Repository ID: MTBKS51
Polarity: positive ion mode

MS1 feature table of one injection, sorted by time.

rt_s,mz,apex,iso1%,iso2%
1081,481.718,4.4e1,-,-
1081,176.975,3.8e1,-,-
1081,359.809,3.4e1,-,-
1082,509.705,4.8e1,-,-
1082,126.969,4.0e1,-,-
1082,361.794,3.1e1,-,-
1082,480.711,7.0e1,48,-
1082,131.973,4.2e1,-,-
1083,305.894,4.3e1,-,-
1084,285.889,6.5e1,-,-
1085,247.940,5.1e1,-,-
1085,304.892,5.1e1,-,-
1087,318.791,4.7e1,-,-
1088,130.010,3.6e1,-,-
1088,247.943,3.3e1,-,-
1089,171.997,4.6e1,-,-
1090,244.867,3.2e1,-,-
1093,408.782,4.5e1,-,-
1103,102.014,3.6e1,-,-
1105,287.886,3.9e1,-,-
1105,246.863,6.7e1,-,-
1108,142.962,5.4e1,-,-
1114,145.936,5.3e1,-,-
1117,128.952,5.6e1,-,-
1118,146.941,3.5e1,-,-
1119,186.956,3.9e1,-,-
1119,107.951,3.3e1,-,-
1119,159.964,3.2e1,-,-
1120,142.960,3.9e1,-,-
1128,145.937,5.6e1,-,-
1130,186.960,3.2e1,-,-
1133,146.939,5.9e1,-,-
1135,145.931,5.2e1,-,-
1136,135.947,6.7e1,-,-
1136,145.934,6.1e1,-,-
1140,145.930,4.7e1,-,-
1146,145.933,5.3e1,-,-
1152,128.950,4.4e1,-,-
1167,158.964,7.2e1,-,-
